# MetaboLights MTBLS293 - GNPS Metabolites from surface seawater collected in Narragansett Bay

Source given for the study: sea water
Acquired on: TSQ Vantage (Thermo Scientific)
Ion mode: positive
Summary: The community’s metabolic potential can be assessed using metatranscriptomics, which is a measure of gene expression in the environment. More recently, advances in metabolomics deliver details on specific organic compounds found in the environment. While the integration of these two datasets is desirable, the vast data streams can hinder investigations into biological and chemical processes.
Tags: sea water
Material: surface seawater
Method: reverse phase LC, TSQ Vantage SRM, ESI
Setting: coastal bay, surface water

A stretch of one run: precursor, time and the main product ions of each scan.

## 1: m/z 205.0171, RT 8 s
163.900 (100), 158.993 (24), 186.976 (20), 183.914 (18), 161.006 (16), 163.118 (11), 188.064 (9), 154.913 (7), 148.912 (5), 177.122 (4)

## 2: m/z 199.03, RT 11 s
157.904 (100), 96.917 (44), 82.941 (43), 107.008 (28), 120.955 (25), 99.968 (20), 92.955 (18), 111.049 (18), 180.989 (16), 95.090 (15)

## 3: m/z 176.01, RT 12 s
157.956 (100), 134.898 (17), 134.039 (17), 163.796 (16), 159.073 (12), 89.106 (9), 153.078 (8), 129.963 (8), 118.142 (6), 146.040 (6)

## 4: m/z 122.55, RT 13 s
103.953 (100), 101.910 (74), 95.033 (16), 90.060 (10), 82.113 (9), 112.953 (8), 92.945 (6), 66.941 (4), 78.998 (3)

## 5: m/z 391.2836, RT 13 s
149.006 (100), 149.917 (50), 280.030 (41), 279.002 (16), 167.000 (16), 350.921 (14), 168.045 (12), 260.903 (9), 262.113 (7), 383.410 (4)

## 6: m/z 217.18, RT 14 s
199.117 (100), 173.014 (79), 155.032 (56), 170.914 (40), 175.926 (29), 157.093 (20), 181.142 (13), 130.931 (13), 189.064 (12), 175.153 (9)

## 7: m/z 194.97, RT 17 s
153.855 (100), 135.034 (17), 177.014 (13), 166.047 (11), 138.025 (6), 152.809 (5), 151.082 (4), 132.990 (4), 163.037 (4), 57.945 (3)

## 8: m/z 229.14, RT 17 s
211.014 (100), 146.946 (37), 187.867 (33), 129.015 (23), 193.133 (14), 186.909 (9), 200.978 (4), 150.953 (4), 141.048 (4)

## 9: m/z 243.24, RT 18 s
198.140 (100), 201.842 (21), 225.075 (20), 197.198 (9), 193.101 (5), 87.959 (5), 137.075 (4), 80.891 (4), 191.142 (3)

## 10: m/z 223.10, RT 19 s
176.971 (100), 207.057 (12), 181.887 (11), 204.995 (9), 163.115 (4)

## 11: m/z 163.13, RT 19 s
120.927 (100), 106.949 (84), 121.844 (66), 145.145 (29), 89.018 (24), 140.023 (11), 135.153 (10), 133.027 (9), 82.941 (7), 136.146 (7)

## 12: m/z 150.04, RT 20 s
131.845 (100), 105.979 (33), 121.924 (13), 141.995 (12), 121.002 (8), 133.046 (7), 72.089 (7), 104.014 (5), 108.904 (4), 117.067 (3)

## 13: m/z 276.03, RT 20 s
234.894 (100), 229.162 (60), 258.066 (52), 233.961 (50), 257.113 (27), 217.995 (23), 146.975 (22), 230.100 (16), 231.006 (15), 106.983 (14)

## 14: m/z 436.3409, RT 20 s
392.014 (100), 391.094 (29), 300.998 (11), 279.912 (8), 368.718 (5), 255.305 (5), 253.170 (3)

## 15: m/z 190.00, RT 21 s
149.057 (100), 172.171 (24), 169.071 (23), 161.978 (10), 148.118 (8), 177.844 (8), 144.855 (7), 159.803 (7), 115.060 (5), 119.018 (4)

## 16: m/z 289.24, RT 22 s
247.892 (100), 271.090 (22), 278.163 (13), 243.136 (13), 156.049 (6), 194.952 (6), 221.117 (6), 222.003 (5), 147.046 (5), 145.031 (4)

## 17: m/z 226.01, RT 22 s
184.883 (100), 208.007 (28), 207.191 (8), 170.060 (8), 181.064 (5), 169.036 (5), 138.983 (5), 209.999 (4), 165.111 (4), 134.113 (4)

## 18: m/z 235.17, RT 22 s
179.014 (100), 193.898 (41), 192.965 (7), 189.077 (7), 122.872 (7), 216.855 (6), 207.016 (5), 211.802 (5), 101.007 (4), 162.953 (3)

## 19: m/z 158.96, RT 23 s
101.997 (100), 117.850 (50), 141.014 (45), 116.858 (44), 137.901 (17), 106.904 (14), 103.033 (13), 72.035 (13), 113.932 (13), 115.911 (12)

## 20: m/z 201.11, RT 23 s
182.967 (100), 159.852 (78), 129.013 (55), 158.939 (25), 110.933 (24), 169.221 (9), 94.998 (8), 123.041 (6), 165.111 (4), 147.099 (4)

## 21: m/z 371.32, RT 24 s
258.896 (100), 240.945 (61), 146.930 (59), 330.067 (54), 128.869 (37), 110.945 (27), 352.752 (13), 126.867 (10), 325.915 (10), 314.996 (9)

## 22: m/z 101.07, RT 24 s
58.978 (100), 83.935 (66), 57.944 (37), 73.887 (25), 71.961 (13), 73.045 (13)

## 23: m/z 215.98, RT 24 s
174.800 (100), 170.026 (47), 95.024 (12), 159.923 (11), 109.021 (10), 171.899 (10), 170.858 (10), 179.226 (7), 93.004 (6), 165.013 (5)

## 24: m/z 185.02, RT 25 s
143.866 (100), 140.824 (65), 166.993 (48), 168.057 (12), 158.143 (7), 149.149 (5), 113.001 (5), 142.974 (4), 164.038 (4), 110.957 (4)

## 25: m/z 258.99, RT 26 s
217.915 (100), 228.974 (22), 213.166 (13), 240.990 (10), 216.951 (8), 235.102 (7), 235.935 (7), 198.966 (5), 165.145 (5), 186.998 (3)

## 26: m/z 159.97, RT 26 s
142.023 (100), 115.917 (56), 142.973 (22), 117.056 (16), 96.941 (14), 147.950 (10), 113.894 (8), 119.069 (7), 103.044 (6), 107.034 (5)

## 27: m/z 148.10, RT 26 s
130.032 (100), 130.977 (23), 101.943 (21), 121.055 (15), 103.954 (14), 136.140 (12), 127.011 (9), 107.042 (9), 104.911 (7), 75.955 (5)

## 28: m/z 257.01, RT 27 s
210.964 (100), 238.920 (95), 215.975 (88), 229.178 (22), 215.103 (20), 220.157 (18), 145.153 (14), 169.178 (12), 224.988 (11), 130.028 (11)

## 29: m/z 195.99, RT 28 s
154.876 (100), 178.071 (18), 149.945 (10), 167.026 (9), 172.947 (9), 133.155 (8), 178.824 (7), 160.964 (7), 138.130 (6), 81.041 (5)

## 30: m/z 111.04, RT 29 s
68.904 (100), 84.031 (91), 83.064 (84), 93.016 (49), 69.939 (34), 107.950 (22), 93.931 (21)
